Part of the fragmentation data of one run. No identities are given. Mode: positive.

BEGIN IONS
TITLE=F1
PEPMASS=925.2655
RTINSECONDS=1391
355.0702 100
371.1015 66
429.0886 46
356.0710 35
372.1016 32
445.1231 32
925.2674 31
357.0671 22
299.0607 21
359.0278 18
223.0634 17
430.0898 16
281.0502 16
373.0987 15
341.0196 12
431.0880 12
297.0806 11
446.1219 11
447.1168 9
73.0465 9
360.0263 7
358.0667 6
361.0248 6
891.2368 5
374.0948 5
224.0657 5
415.0351 5
END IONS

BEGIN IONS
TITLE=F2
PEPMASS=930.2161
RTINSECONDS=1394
930.2263 100
357.0673 11
927.2645 10
373.0977 10
355.0705 9
371.1003 9
928.2720 8
356.0694 8
431.0931 6
372.0995 6
223.0657 6
358.0702 6
430.0955 5
END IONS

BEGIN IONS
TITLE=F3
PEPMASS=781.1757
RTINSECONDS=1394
781.1843 100
357.0668 6
355.0698 5
373.0995 4
73.0465 4
356.0703 4
223.0639 3
371.1036 3
778.2297 3
447.1209 3
779.2265 3
372.1032 2
358.0690 2
431.0867 2
343.0144 2
225.0603 2
505.1039 2
361.0270 2
445.1200 2
430.0899 2
299.0591 1
149.0455 1
374.1008 1
281.0517 1
446.1191 1
224.0665 1
283.0479 1
297.0813 1
END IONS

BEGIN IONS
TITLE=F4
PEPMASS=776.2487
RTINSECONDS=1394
355.0695 100
371.1009 79
445.1199 45
223.0639 41
356.0700 31
73.0469 29
429.0903 27
299.0615 26
281.0504 24
359.0280 24
372.1031 21
503.1077 21
357.0677 19
341.0182 18
446.1211 18
297.0822 18
149.0456 17
519.1400 11
373.0982 11
447.1197 11
266.9993 10
430.0894 10
360.0277 10
167.0564 9
741.1934 9
285.0100 9
504.1071 9
225.0424 8
END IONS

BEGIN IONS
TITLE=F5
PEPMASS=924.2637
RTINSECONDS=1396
355.0708 100
371.1017 81
429.0902 47
924.2711 42
356.0707 32
445.1217 31
372.1034 28
223.0638 21
357.0690 20
430.0900 19
341.0186 18
373.0988 16
297.0826 15
281.0518 15
299.0617 15
359.0296 15
446.1208 14
431.0865 10
73.0467 9
447.1158 9
891.2297 8
360.0319 7
415.0367 6
285.0095 6
149.0457 6
889.2326 6
890.2332 5
519.1406 5
END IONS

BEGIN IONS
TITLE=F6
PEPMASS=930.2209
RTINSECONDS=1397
930.2258 100
927.2726 10
928.2614 9
373.0987 7
431.0867 7
357.0672 7
356.0713 6
355.0686 5
372.1022 5
73.0476 5
358.0679 4
371.0994 4
281.0493 3
432.0843 3
430.0861 3
END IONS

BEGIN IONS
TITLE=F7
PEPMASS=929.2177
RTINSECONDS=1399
929.2266 100
355.0703 15
927.2669 13
371.1021 10
926.2704 10
357.0687 10
373.1004 9
372.1027 9
356.0711 8
429.0913 7
430.0920 6
431.0876 6
447.1203 6
223.0660 5
445.1215 4
446.1227 4
358.0675 4
359.0312 3
297.0836 3
73.0466 3
891.2311 3
448.1212 3
432.0887 3
374.1028 2
281.0502 2
341.0199 2
361.0285 2
END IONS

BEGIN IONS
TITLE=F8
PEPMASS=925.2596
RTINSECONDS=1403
355.0703 100
371.1008 94
429.0885 48
445.1201 36
925.2686 35
356.0691 33
372.1020 26
359.0291 24
223.0634 24
430.0889 20
373.0999 19
357.0695 19
299.0627 18
341.0179 17
431.0866 13
446.1203 13
297.0836 13
281.0502 13
447.1169 12
73.0462 11
519.1390 8
890.2283 7
149.0460 7
889.2283 7
503.1105 6
224.0648 6
891.2333 6
520.1412 6
END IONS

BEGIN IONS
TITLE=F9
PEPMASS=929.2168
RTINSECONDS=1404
929.2258 100
355.0707 15
357.0692 14
371.1025 13
926.2686 13
356.0714 12
927.2689 11
372.1014 10
373.1002 10
429.0899 7
430.0927 7
445.1233 6
431.0883 6
358.0684 5
447.1213 5
73.0471 4
223.0645 4
281.0498 4
446.1251 3
374.0998 3
359.0277 3
297.0832 3
432.0887 3
341.0161 3
299.0644 3
END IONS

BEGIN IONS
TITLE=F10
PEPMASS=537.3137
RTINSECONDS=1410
469.3294 100
470.3332 25
329.1715 6
90.9766 6
471.3359 6
189.0168 4
END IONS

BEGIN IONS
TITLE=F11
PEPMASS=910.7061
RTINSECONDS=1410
469.3295 100
149.0242 23
447.3477 20
167.0348 11
470.3328 7
448.3504 6
141.1646 6
329.1729 3
307.1905 2
85.1009 2
71.0857 2
END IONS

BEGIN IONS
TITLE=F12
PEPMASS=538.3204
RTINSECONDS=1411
469.3287 100
470.3323 36
471.3364 6
90.9773 5
329.1731 4
END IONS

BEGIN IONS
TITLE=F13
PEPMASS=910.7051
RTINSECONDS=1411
469.3296 100
149.0240 24
447.3477 21
167.0347 13
141.1645 7
448.3506 6
470.3337 6
85.1014 2
150.0278 2
END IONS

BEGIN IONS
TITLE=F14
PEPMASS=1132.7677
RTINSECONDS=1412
685.4340 100
469.3288 58
686.4384 40
470.3334 17
1132.7745 12
687.4410 11
471.3358 5
END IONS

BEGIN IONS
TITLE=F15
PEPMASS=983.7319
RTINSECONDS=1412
537.3947 100
469.3289 34
538.3975 33
539.3969 10
470.3327 8
537.3159 4
END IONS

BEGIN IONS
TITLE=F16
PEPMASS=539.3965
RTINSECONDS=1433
537.3950 100
539.3960 11
469.3300 8
64.9779 4
470.3327 3
END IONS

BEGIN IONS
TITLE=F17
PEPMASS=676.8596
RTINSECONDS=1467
200.9521 100
226.9517 50
90.9765 49
472.9014 45
404.9138 42
64.9772 35
540.8893 29
158.9649 23
336.9272 20
362.9283 15
608.8766 9
430.9132 8
310.9252 5
END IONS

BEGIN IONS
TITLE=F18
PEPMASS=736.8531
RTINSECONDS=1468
226.9513 100
90.9766 53
158.9651 36
430.9145 33
362.9261 33
566.8879 10
702.8613 9
498.9039 9
288.9217 9
262.9237 7
294.9379 7
602.8607 7
634.8721 6
227.9552 6
424.8961 5
330.9099 5
END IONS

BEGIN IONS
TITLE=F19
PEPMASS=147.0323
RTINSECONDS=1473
124.0154 100
106.0047 38
62.9289 26
64.9271 25
80.9926 20
100.9992 20
121.9665 17
123.9647 16
99.0034 15
64.9778 13
82.9884 12
60.9864 12
142.0260 11
62.9823 11
78.9967 10
90.9882 7
97.0075 6
92.9842 6
131.9632 5
133.9602 5
122.0195 4
120.9904 4
88.9924 4
134.0113 4
125.0183 3
119.0102 3
110.9950 3
104.0092 2
END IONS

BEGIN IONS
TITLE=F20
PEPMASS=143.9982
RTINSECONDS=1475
124.0157 100
62.9291 93
121.9672 45
80.9928 39
106.0048 38
100.9994 32
99.0038 30
64.9273 25
60.9862 21
62.9821 20
64.9778 19
82.9882 17
78.9971 16
131.9620 15
123.9650 13
97.0081 12
142.0262 11
56.9423 10
122.0205 10
120.9908 9
92.9843 9
90.9882 9
84.9598 9
88.9923 8
110.9945 5
57.9349 5
134.0118 5
104.0089 5
END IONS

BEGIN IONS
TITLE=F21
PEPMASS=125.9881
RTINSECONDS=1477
84.9597 100
56.9647 25
57.9347 19
102.9709 8
55.9344 7
59.9303 5
71.9516 5
118.9689 3
116.9730 3
90.0183 3
END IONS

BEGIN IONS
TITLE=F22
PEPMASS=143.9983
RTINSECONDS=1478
62.9290 100
124.0159 91
121.9667 53
106.0048 38
80.9929 36
99.0036 33
57.9347 32
64.9272 30
122.0200 28
56.9421 26
60.9864 26
100.9991 26
78.9968 24
62.9822 21
84.9596 18
104.0089 17
64.9778 17
131.9629 16
97.0079 16
116.9726 15
90.9886 15
82.9884 14
123.9652 12
72.9367 9
55.9341 9
58.9425 8
59.9301 8
142.0269 7
END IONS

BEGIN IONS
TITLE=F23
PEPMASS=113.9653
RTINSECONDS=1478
59.9301 100
98.0077 48
107.0132 33
89.0023 31
57.9347 24
61.9277 20
99.0058 20
72.9370 18
108.0119 14
58.9604 14
90.0004 8
63.9272 8
73.9298 8
84.9597 8
74.9367 7
55.9339 7
71.9292 7
60.9306 7
90.9484 6
80.0352 6
80.9936 6
71.0290 6
91.0012 5
103.9445 5
67.9351 5
79.9968 4
56.9644 3
104.9523 3
END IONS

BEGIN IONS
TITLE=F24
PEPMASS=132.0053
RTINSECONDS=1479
97.0097 100
88.0045 63
57.9347 61
98.0076 41
106.0154 41
116.9725 30
89.0021 29
115.9647 28
59.9302 24
78.9985 20
107.0137 18
118.9679 15
99.0047 14
117.9603 13
80.9928 12
126.9682 12
62.9293 8
84.9594 7
61.9279 5
124.9655 5
60.9865 5
79.9967 5
128.9633 5
101.9492 5
122.0196 4
58.9605 4
67.9348 4
119.9578 4
END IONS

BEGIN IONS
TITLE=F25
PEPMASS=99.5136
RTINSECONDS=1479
56.9648 100
88.0233 70
79.0178 35
57.9349 24
97.0288 22
70.0129 19
59.9301 13
97.0100 9
61.0072 6
72.9382 3
87.0044 3
65.9657 2
55.9347 2
68.0129 2
74.9753 2
98.0081 2
74.9378 2
END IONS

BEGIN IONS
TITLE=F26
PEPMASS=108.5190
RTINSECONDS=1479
57.9346 100
97.0098 77
87.0041 68
88.0043 62
96.0096 28
106.0152 27
72.9371 25
55.9344 22
99.9484 21
78.9992 16
77.9985 12
90.9475 12
71.9406 6
74.9975 6
101.9487 5
86.0059 5
84.0028 4
100.9440 4
81.9376 4
54.9373 3
74.9374 3
70.9417 3
97.9528 2
102.9572 2
95.0109 2
98.9503 2
END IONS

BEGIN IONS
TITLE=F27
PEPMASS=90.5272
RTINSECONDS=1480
57.9347 100
59.9302 37
55.9344 26
72.9372 18
87.0040 11
88.0045 10
84.0032 6
80.0341 6
61.9279 6
71.0293 6
74.9970 5
89.0014 4
74.9372 3
71.9401 3
63.9274 3
54.9370 2
60.9307 2
END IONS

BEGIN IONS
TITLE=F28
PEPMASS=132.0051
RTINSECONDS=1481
97.0100 100
57.9347 68
88.0044 63
106.0156 48
98.0077 35
116.9725 31
80.9928 27
115.9647 27
89.0023 26
59.9302 25
107.0134 25
78.9983 23
99.0046 20
60.9866 14
117.9600 14
118.9677 13
84.9600 13
126.9683 13
62.9292 12
87.0043 10
58.9603 9
67.9353 7
64.9273 7
61.9276 7
56.9423 6
72.9373 6
122.0202 5
74.9380 5
END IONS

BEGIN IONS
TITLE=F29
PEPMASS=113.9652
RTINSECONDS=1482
72.9371 100
59.9303 78
55.9346 50
98.0081 50
90.9479 35
107.0129 32
71.9294 30
57.9346 25
89.0021 24
61.9277 14
99.0062 13
67.9352 12
108.0120 12
58.9602 11
100.9440 10
80.0352 7
71.0289 6
90.0012 6
60.9304 6
84.9603 5
63.9274 5
56.9348 5
70.9421 5
END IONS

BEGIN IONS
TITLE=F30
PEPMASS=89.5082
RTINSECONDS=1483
55.9341 100
72.9370 57
87.0039 41
57.9346 22
59.9301 8
81.9374 8
53.9390 5
70.9414 5
73.9369 4
77.9978 3
84.0030 3
71.9405 3
56.9343 3
74.9975 3
END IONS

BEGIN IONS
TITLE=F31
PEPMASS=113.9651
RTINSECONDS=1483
72.9371 100
55.9341 55
90.9477 46
71.9290 35
59.9304 35
67.9349 32
98.0077 16
100.9436 14
107.0134 14
57.9349 10
61.9274 10
89.0018 9
79.9966 6
108.9590 5
63.9279 5
91.0005 5
108.0116 5
99.0060 4
58.9601 4
85.9470 4
END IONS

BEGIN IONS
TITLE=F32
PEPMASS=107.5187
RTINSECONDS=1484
87.0043 100
96.0097 40
99.9484 37
72.9371 34
55.9343 33
77.9989 20
90.9478 16
86.0066 7
81.9375 5
100.9439 3
105.0153 3
97.9530 3
70.9420 3
82.9968 2
95.0124 2
53.9390 2
END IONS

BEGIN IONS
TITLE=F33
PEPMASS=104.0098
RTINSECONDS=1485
56.9647 100
88.0233 62
79.0182 29
97.0281 23
70.0129 16
99.0034 10
101.0001 10
80.9927 9
78.9974 9
45.9794 7
END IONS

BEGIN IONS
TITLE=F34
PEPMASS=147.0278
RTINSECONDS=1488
124.0155 100
106.0047 40
80.9925 35
99.0038 31
100.9992 31
60.9864 25
78.9970 22
62.9822 19
82.9882 17
64.9779 16
122.0198 14
97.0078 13
90.9886 13
62.9291 12
142.0269 10
64.9272 9
92.9842 9
88.9930 9
104.0094 9
72.9374 7
55.9342 7
56.9421 6
110.9954 5
71.9296 5
90.9473 4
121.9666 4
134.0126 4
119.0106 4
END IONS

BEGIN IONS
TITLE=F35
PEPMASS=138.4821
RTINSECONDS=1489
67.9348 100
55.9342 44
56.9419 32
72.9374 31
99.9481 30
54.9467 27
68.9428 19
126.9729 15
90.9479 15
51.9396 15
102.9486 11
108.9618 9
97.9688 8
83.9296 8
120.0447 6
55.9449 6
117.9590 6
85.9458 6
53.9393 6
65.0384 5
END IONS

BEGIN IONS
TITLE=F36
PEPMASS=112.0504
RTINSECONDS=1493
87.0041 100
72.9373 80
99.9483 62
55.9342 61
96.0098 58
90.9477 40
57.9346 35
97.0101 28
108.9593 17
88.0042 16
59.9298 15
81.9371 12
77.9993 12
106.0154 11
98.0077 9
71.9293 8
100.9461 7
107.0137 6
109.9445 5
89.0024 5
105.0154 5
56.9348 3
78.9989 3
END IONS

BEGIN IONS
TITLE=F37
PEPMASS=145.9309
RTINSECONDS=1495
124.0157 100
80.9927 36
99.0038 35
106.0048 32
60.9866 28
62.9820 25
100.9995 24
122.0198 23
82.9883 20
78.9971 19
64.9778 18
97.0080 14
90.9885 13
142.0261 10
104.0096 10
88.9923 8
92.9843 8
62.9290 7
119.0102 5
55.9341 5
120.9911 5
134.0116 5
110.9943 4
121.9669 4
118.9939 4
72.0804 4
END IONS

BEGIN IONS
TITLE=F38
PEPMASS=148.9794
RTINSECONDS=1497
124.0157 100
106.0050 40
99.0039 29
80.9928 28
100.9995 27
60.9862 20
62.9822 18
82.9882 15
64.9777 14
142.0256 13
78.9973 10
90.9880 9
92.9839 8
88.9925 8
97.0091 7
86.9929 7
120.9916 5
END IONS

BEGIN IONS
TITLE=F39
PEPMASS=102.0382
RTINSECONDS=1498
56.9645 100
88.0232 61
97.0286 30
79.0180 25
70.0121 9
END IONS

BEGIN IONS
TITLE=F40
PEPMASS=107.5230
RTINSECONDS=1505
87.0042 100
96.0096 59
99.9485 39
55.9345 39
72.9371 37
90.9478 22
77.9992 12
86.0065 6
105.0150 5
100.9437 5
95.0114 5
81.9370 4
97.9525 3
END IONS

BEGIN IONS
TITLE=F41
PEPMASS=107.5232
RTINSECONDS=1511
87.0043 100
96.0099 59
99.9482 49
72.9372 36
55.9342 35
90.9479 19
77.9987 18
86.0068 7
95.0123 7
81.9374 4
END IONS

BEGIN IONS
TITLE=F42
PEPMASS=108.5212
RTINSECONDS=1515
87.0042 100
96.0097 68
99.9483 48
55.9342 40
72.9370 36
90.9474 26
77.9994 12
86.0060 7
97.0101 6
57.9347 6
81.9379 5
END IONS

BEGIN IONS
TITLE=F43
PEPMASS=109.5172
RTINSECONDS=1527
87.0043 100
96.0100 68
99.9482 54
55.9345 42
72.9370 34
90.9480 25
77.9988 12
57.9346 10
86.0061 8
88.0038 8
97.0105 7
106.0165 7
105.0146 6
81.9373 5
95.0121 5
END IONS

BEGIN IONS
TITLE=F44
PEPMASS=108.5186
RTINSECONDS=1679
87.0042 100
96.0098 61
99.9484 38
55.9342 35
72.9372 33
90.9479 17
77.9986 11
57.9352 11
97.0104 10
106.0140 8
86.0074 7
88.0051 5
84.0030 5
95.0117 4
100.9439 3
END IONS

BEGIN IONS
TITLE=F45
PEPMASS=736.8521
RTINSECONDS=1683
226.9516 100
90.9769 51
158.9647 41
430.9141 37
362.9261 32
566.8910 9
498.9008 9
294.9382 8
634.8749 7
702.8633 7
227.9558 3
431.9149 2
363.9283 2
END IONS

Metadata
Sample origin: Homo sapiens
MS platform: impact II
Study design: Comparison of full-scan, data-dependent and data-independent acquisition modes in untargeted LC-MS metabolomics. A standard mixture of 134 endogenous metabolites and a human urine sample were analysed at high and low amounts. These runs are reversed-phase positive mode DDA.
Material: urine
Dose: Low concentration
Method: reversed-phase, positive mode
Data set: MetaboLights MTBLS1572 - GNPS Comparison of Full-Scan, Data-Dependent, and Data-Independent Acquisition Modes in Liquid Chromatography-Mass Spectrometry Based Untargeted Metabolomics.
Repository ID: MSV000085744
